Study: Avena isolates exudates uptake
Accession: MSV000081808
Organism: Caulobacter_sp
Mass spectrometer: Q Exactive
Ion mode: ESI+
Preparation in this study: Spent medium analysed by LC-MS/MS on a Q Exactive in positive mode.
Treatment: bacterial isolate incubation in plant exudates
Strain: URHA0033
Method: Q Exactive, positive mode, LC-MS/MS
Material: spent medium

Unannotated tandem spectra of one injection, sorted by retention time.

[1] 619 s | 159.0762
#mz, Rel. Int.
58.066, 2.88
70.030, 5.48
70.066, 24.48
72.045, 2.38
76.929, 13.05
85.077, 7.01
86.061, 2.69
87.092, 2.47
88.040, 9.27
100.077, 2.86
102.056, 13.48
112.076, 4.46
113.072, 24.77
114.056, 29.15
130.087, 2.43
131.082, 100.00
142.051, 12.43
159.077, 27.81

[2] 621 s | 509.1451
#mz, Rel. Int.
95.050, 4.96
275.072, 4.45
277.086, 5.56
293.082, 10.35
294.089, 3.41
303.065, 5.52
304.073, 3.13
307.097, 22.80
308.103, 3.30
309.114, 6.17
311.093, 11.04
320.070, 4.40
321.076, 10.44
335.092, 46.46
336.098, 4.08
353.103, 34.11
491.136, 4.78
509.146, 100.00

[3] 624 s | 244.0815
#mz, Rel. Int.
63.961, 1.61
84.045, 13.66
97.029, 34.45
101.932, 1.77
102.056, 3.21
111.055, 2.39
124.981, 1.75
130.050, 100.00
130.939, 2.90
142.051, 2.96
148.062, 2.81
152.072, 1.99
180.066, 26.12
192.054, 1.90
208.061, 3.41
225.088, 2.64
226.072, 61.91
244.083, 10.76

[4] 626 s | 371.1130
#mz, Rel. Int.
95.050, 9.12
175.040, 10.25
213.056, 11.39
275.072, 10.11
277.086, 23.29
289.050, 17.83
293.082, 37.77
303.067, 20.78
307.098, 56.45
309.113, 22.95
311.093, 9.53
321.077, 56.54
322.082, 9.42
325.109, 11.85
335.093, 68.55
339.086, 15.06
353.104, 56.74
371.114, 100.00

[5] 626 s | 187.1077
#mz, Rel. Int.
70.066, 100.00
71.069, 2.25
83.087, 2.27
88.022, 22.19
105.049, 1.43
114.056, 2.46
124.040, 1.86
128.071, 3.15
140.071, 4.45
142.069, 1.38
142.087, 1.52
158.082, 9.98
159.085, 2.01
187.109, 38.45

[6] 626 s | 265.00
#mz, Rel. Int.
103.040, 7.81
196.966, 1.40
201.070, 1.16
201.087, 1.24
223.957, 2.16
223.978, 37.11
237.993, 1.53
241.988, 100.00
247.073, 4.25
256.004, 27.54

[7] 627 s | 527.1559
#mz, Rel. Int.
275.071, 2.31
277.086, 3.68
279.066, 2.40
293.081, 12.23
303.067, 4.53
307.097, 7.71
309.113, 2.62
321.076, 17.97
325.108, 2.53
335.092, 13.06
339.087, 5.32
353.103, 32.50
354.107, 4.18
371.114, 14.45
477.120, 5.36
495.131, 11.52
509.147, 9.11
527.157, 100.00

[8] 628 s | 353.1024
#mz, Rel. Int.
265.087, 7.67
275.071, 10.25
277.087, 15.05
279.066, 7.43
289.051, 10.96
292.074, 5.79
293.082, 33.62
294.087, 5.43
303.066, 18.04
307.097, 34.55
309.113, 21.46
311.092, 6.90
321.077, 23.75
322.083, 6.01
325.108, 5.66
335.093, 48.88
336.096, 4.86
353.103, 100.00

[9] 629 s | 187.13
#mz, Rel. Int.
70.066, 100.00
71.070, 2.50
83.086, 4.78
88.022, 36.01
105.049, 1.26
114.056, 1.17
124.040, 4.99
127.039, 1.05
128.071, 3.99
130.087, 1.17
130.939, 2.37
140.071, 3.11
142.050, 2.98
142.087, 3.32
158.082, 8.31
159.085, 1.42
169.061, 1.02
187.127, 41.58

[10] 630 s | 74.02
#mz, Rel. Int.
55.036, 48.46
56.051, 100.00

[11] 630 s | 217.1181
#mz, Rel. Int.
70.066, 100.00
71.069, 1.93
84.045, 1.80
99.027, 2.22
100.077, 2.46
106.051, 3.14
110.991, 3.38
116.071, 1.68
153.001, 3.51
153.067, 1.71
155.071, 2.44
157.062, 3.04
173.081, 2.89
173.140, 3.63
180.996, 1.57
199.072, 3.28
199.110, 2.40
217.120, 42.72

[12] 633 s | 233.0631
#mz, Rel. Int.
86.061, 1.34
112.074, 8.22
128.071, 1.08
144.994, 30.71
149.061, 1.46
174.076, 1.31
233.064, 100.00

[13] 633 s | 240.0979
#mz, Rel. Int.
60.045, 6.59
84.045, 0.95
89.061, 1.46
95.061, 10.78
110.113, 0.98
166.098, 11.10
169.162, 0.96
194.093, 57.28
195.097, 1.83
196.109, 8.48
212.104, 16.74
222.089, 7.98
228.290, 0.94
240.099, 100.00

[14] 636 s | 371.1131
#mz, Rel. Int.
95.050, 2.89
103.040, 7.23
129.055, 7.10
147.066, 2.80
275.070, 2.49
277.087, 5.08
289.050, 5.00
293.081, 13.62
303.066, 14.01
307.098, 10.27
309.113, 7.53
311.092, 5.24
321.077, 28.30
325.108, 12.83
335.094, 19.46
339.088, 10.76
353.103, 23.23
371.113, 100.00

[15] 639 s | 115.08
#mz, Rel. Int.
55.055, 3.77
56.051, 2.83
57.035, 2.27
59.050, 7.89
69.071, 100.00
70.066, 23.41
73.066, 41.87
74.025, 2.12
74.880, 1.41
74.932, 40.89
79.055, 2.63
86.061, 1.29
88.077, 16.97
96.082, 2.72
97.066, 7.56
115.076, 25.90

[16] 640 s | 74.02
#mz, Rel. Int.
55.055, 9.63
56.051, 100.00
58.968, 9.44

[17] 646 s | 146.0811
#mz, Rel. Int.
55.055, 5.66
60.045, 5.60
70.030, 6.93
72.082, 8.45
82.066, 58.94
83.070, 1.36
84.005, 1.13
84.045, 1.86
86.061, 7.34
88.040, 5.32
100.040, 7.10
100.076, 37.62
101.080, 1.81
118.129, 1.14
128.071, 34.42
129.076, 1.31
146.082, 100.00

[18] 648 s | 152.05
#mz, Rel. Int.
58.066, 13.45
59.074, 17.86
134.061, 4.40
152.048, 100.00

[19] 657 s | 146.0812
#mz, Rel. Int.
55.055, 8.58
60.057, 2.00
72.046, 1.44
72.082, 7.54
82.066, 61.47
86.061, 12.35
87.045, 1.79
100.077, 41.24
101.876, 1.16
123.965, 1.87
128.071, 35.30
128.082, 5.81
129.139, 1.42
146.082, 100.00

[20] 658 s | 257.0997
#mz, Rel. Int.
56.909, 2.38
77.905, 2.35
124.040, 3.72
128.072, 2.39
193.097, 3.54
239.023, 3.15
239.105, 22.41
257.100, 100.00

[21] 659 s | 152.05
#mz, Rel. Int.
58.066, 14.14
59.074, 19.90
89.060, 1.13
89.090, 1.99
134.061, 2.42
136.015, 1.18
152.048, 100.00

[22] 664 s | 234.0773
#mz, Rel. Int.
54.919, 1.31
58.021, 1.22
112.074, 22.95
132.067, 1.97
144.994, 87.70
174.077, 43.63
175.080, 6.35
193.132, 1.72
234.078, 100.00

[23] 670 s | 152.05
#mz, Rel. Int.
58.066, 9.79
59.074, 18.79
134.060, 2.15
152.048, 100.00

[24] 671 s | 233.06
#mz, Rel. Int.
59.021, 1.17
69.098, 1.20
112.074, 14.75
132.066, 6.32
144.993, 58.15
174.077, 93.46
174.128, 1.62
175.961, 1.76
192.059, 1.55
233.064, 100.00

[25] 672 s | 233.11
#mz, Rel. Int.
112.074, 21.47
132.066, 3.22
144.993, 79.82
174.077, 100.00
233.113, 25.27

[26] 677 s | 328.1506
#mz, Rel. Int.
98.985, 21.92
114.056, 7.62
168.066, 1.23
174.993, 7.55
176.991, 1.06
181.098, 0.98
183.114, 2.89
185.093, 4.17
210.124, 3.60
227.103, 57.67
228.106, 3.07
238.119, 3.18
251.002, 1.25
252.998, 3.13
282.145, 1.21
286.141, 3.04
310.141, 1.33
328.151, 100.00

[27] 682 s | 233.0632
#mz, Rel. Int.
87.044, 1.59
103.040, 17.81
112.074, 10.97
113.061, 1.94
132.065, 1.22
144.994, 45.19
174.077, 22.68
233.064, 100.00

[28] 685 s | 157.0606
#mz, Rel. Int.
55.943, 1.49
98.976, 3.48
111.056, 100.00
114.056, 2.52
116.973, 12.04
116.986, 3.98
139.051, 33.30
152.970, 6.60
157.061, 92.92

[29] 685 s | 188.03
#mz, Rel. Int.
83.086, 13.94
88.022, 100.00
90.018, 2.57
96.006, 3.92
124.038, 33.15
128.071, 4.57
130.939, 3.03
142.069, 3.47

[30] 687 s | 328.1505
#mz, Rel. Int.
98.985, 9.28
103.040, 0.68
114.056, 8.85
127.087, 1.18
168.066, 1.13
174.993, 3.07
176.990, 1.21
183.113, 2.62
185.093, 3.14
196.072, 11.21
210.124, 4.13
227.103, 61.38
228.106, 3.47
238.119, 2.32
282.146, 3.09
286.142, 3.00
310.140, 1.49
328.151, 100.00

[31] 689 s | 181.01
#mz, Rel. Int.
61.910, 2.69
62.983, 24.90
98.976, 99.32
104.993, 49.51
116.987, 100.00
120.988, 34.47
132.988, 15.06
134.082, 3.35
134.997, 80.08
140.003, 5.13
153.007, 7.37
158.013, 18.81
162.998, 68.95
181.009, 44.43

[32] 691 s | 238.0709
#mz, Rel. Int.
81.034, 2.37
90.987, 2.02
91.055, 2.58
97.029, 8.75
97.877, 1.99
109.029, 32.71
114.056, 2.66
130.050, 3.00
142.051, 4.28
154.050, 23.89
164.071, 22.86
165.026, 2.38
192.066, 62.45
210.077, 12.57
211.106, 2.17
212.872, 2.18
238.072, 100.00

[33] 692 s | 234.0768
#mz, Rel. Int.
80.894, 1.23
86.069, 1.38
88.000, 1.27
88.022, 2.76
95.057, 1.42
107.922, 1.44
112.074, 23.55
144.993, 97.80
174.077, 2.86
218.111, 1.61
234.078, 100.00

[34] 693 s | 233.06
#mz, Rel. Int.
112.074, 18.33
144.993, 86.57
174.077, 11.99
174.129, 2.09
185.801, 2.30
233.064, 100.00

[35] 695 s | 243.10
#mz, Rel. Int.
130.939, 7.14
183.077, 2.44
187.002, 5.96
195.076, 1.68
212.870, 1.58
225.088, 34.04
243.101, 100.00

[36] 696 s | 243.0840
#mz, Rel. Int.
126.141, 0.58
130.939, 2.79
149.149, 0.62
183.077, 1.25
187.002, 2.23
195.078, 0.67
225.088, 20.35
243.084, 100.00

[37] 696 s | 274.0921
#mz, Rel. Int.
84.045, 5.50
97.029, 49.19
109.029, 5.67
114.056, 5.63
127.039, 9.70
130.050, 100.00
142.050, 22.06
154.050, 2.13
192.066, 14.45
210.077, 2.01
226.072, 36.38
234.077, 2.74
238.072, 96.04
239.076, 7.09
256.057, 2.22
256.083, 50.93
257.087, 2.33
274.093, 25.49

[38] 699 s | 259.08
#mz, Rel. Int.
86.098, 0.57
104.108, 28.61
105.111, 2.38
125.001, 0.66
129.054, 0.54
184.075, 0.53
212.867, 0.54
259.080, 100.00

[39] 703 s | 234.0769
#mz, Rel. Int.
73.907, 1.20
88.022, 2.06
112.074, 20.65
144.994, 91.60
194.835, 1.32
217.055, 2.21
234.078, 100.00

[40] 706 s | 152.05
#mz, Rel. Int.
58.066, 12.23
59.074, 18.10
89.060, 1.39
95.132, 1.26
134.060, 5.02
149.832, 1.24
152.048, 100.00

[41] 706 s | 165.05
#mz, Rel. Int.
56.051, 3.85
68.092, 1.70
74.025, 31.37
75.027, 10.19
82.895, 1.80
101.009, 3.12
102.056, 3.81
103.040, 3.33
119.020, 35.21
124.025, 4.86
137.030, 8.09
142.035, 100.00
143.037, 10.14
149.027, 7.63
160.046, 16.32

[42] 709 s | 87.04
#mz, Rel. Int.
53.003, 6.75
58.066, 1.06
68.051, 6.39
69.035, 100.00
70.038, 9.70
70.066, 39.62

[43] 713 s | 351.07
#mz, Rel. Int.
71.031, 2.29
92.961, 2.35
104.072, 10.23
151.009, 2.51
175.123, 2.63
248.141, 27.76
266.151, 18.81
351.069, 100.00

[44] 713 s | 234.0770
#mz, Rel. Int.
99.022, 1.58
112.074, 21.50
144.994, 85.16
179.107, 2.29
199.156, 1.86
212.866, 2.05
217.056, 2.41
234.078, 100.00

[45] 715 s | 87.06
#mz, Rel. Int.
53.003, 5.33
58.066, 1.29
68.051, 5.31
69.035, 100.00
70.038, 10.41
70.066, 3.66

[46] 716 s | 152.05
#mz, Rel. Int.
58.066, 12.66
59.074, 17.26
88.072, 1.20
89.060, 1.42
105.993, 1.12
152.048, 100.00

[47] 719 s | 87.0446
#mz, Rel. Int.
53.003, 5.66
58.066, 1.83
68.050, 3.85
69.035, 89.89
70.038, 9.81
70.066, 3.67
87.045, 100.00

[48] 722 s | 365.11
#mz, Rel. Int.
149.999, 1.80
161.015, 9.99
175.029, 11.59
185.044, 6.66
203.053, 14.75
204.070, 1.56
212.875, 1.51
219.021, 6.54
233.073, 1.95
263.011, 9.11
264.164, 1.49
277.064, 6.85
322.060, 2.19
365.107, 100.00

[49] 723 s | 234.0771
#mz, Rel. Int.
112.074, 23.12
144.994, 85.35
160.076, 1.93
182.972, 1.86
234.078, 100.00

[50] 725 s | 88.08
#mz, Rel. Int.
53.003, 0.60
68.051, 0.96
69.035, 0.59
70.038, 7.00
70.066, 27.12
71.039, 0.99
72.045, 3.70
72.082, 5.00
88.077, 100.00

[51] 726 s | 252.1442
#mz, Rel. Int.
59.050, 2.71
98.985, 45.46
104.108, 33.72
132.103, 5.12
252.145, 100.00

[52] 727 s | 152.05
#mz, Rel. Int.
55.009, 1.09
58.066, 13.11
59.074, 15.95
75.088, 1.11
93.857, 1.06
95.875, 1.17
134.061, 1.31
152.048, 100.00

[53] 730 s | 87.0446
#mz, Rel. Int.
53.003, 5.69
68.051, 4.94
69.035, 81.05
70.038, 8.37
70.066, 29.15
72.999, 0.98
87.045, 100.00

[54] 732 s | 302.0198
#mz, Rel. Int.
70.066, 18.65
71.930, 11.61
72.938, 13.17
90.949, 10.92
99.093, 4.25
99.949, 13.01
112.100, 100.00
114.936, 20.46
116.952, 10.71
130.967, 10.76
132.946, 17.21
157.007, 9.17
174.009, 16.69
229.999, 13.35
243.008, 17.77
258.030, 4.21
261.017, 10.33
302.021, 93.46

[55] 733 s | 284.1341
#mz, Rel. Int.
50.039, 1.10
60.046, 15.42
62.061, 100.00
82.039, 1.26
85.922, 1.27
98.035, 1.34
114.962, 9.56
171.025, 2.49
188.027, 1.27
193.175, 1.29
235.942, 1.32
239.064, 2.08
241.989, 2.69
243.007, 2.42
257.074, 14.66
267.018, 1.63

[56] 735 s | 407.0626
#mz, Rel. Int.
59.091, 1.44
62.061, 69.92
69.982, 1.36
72.938, 1.39
86.919, 1.33
112.100, 7.76
114.936, 1.77
230.000, 3.54
238.150, 1.68
243.006, 2.46
302.020, 51.86
346.010, 100.00
347.013, 8.61
407.062, 7.33

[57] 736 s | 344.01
#mz, Rel. Int.
69.935, 2.19
70.066, 3.28
88.953, 5.92
97.954, 2.89
112.100, 26.12
112.941, 10.63
116.071, 6.90
128.972, 2.35
130.951, 6.84
155.011, 2.38
172.014, 6.79
228.004, 5.98
241.012, 7.71
256.035, 2.57
300.025, 100.00
301.027, 6.23
302.021, 10.78
303.024, 6.11

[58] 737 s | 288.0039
#mz, Rel. Int.
71.930, 24.83
72.938, 35.60
90.949, 28.59
99.949, 12.74
114.936, 39.87
116.951, 27.15
132.946, 24.89
159.970, 9.70
174.009, 100.00
174.957, 36.77
185.038, 36.82
203.983, 11.64
216.020, 42.87
241.998, 23.57
244.016, 8.89
244.112, 73.49
285.988, 42.72
288.004, 32.59

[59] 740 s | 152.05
#mz, Rel. Int.
58.066, 13.00
59.074, 20.35
82.084, 1.18
84.083, 1.20
134.060, 1.99
152.048, 100.00

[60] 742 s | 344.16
#mz, Rel. Int.
62.061, 100.00
70.066, 2.24
70.943, 2.11
88.953, 2.84
112.100, 22.46
112.940, 6.16
116.071, 2.21
116.944, 1.73
130.951, 3.17
172.014, 2.86
190.986, 1.68
228.003, 3.32
241.013, 3.08
259.021, 1.61
300.025, 56.40
301.027, 2.41
302.019, 5.80
303.025, 2.02
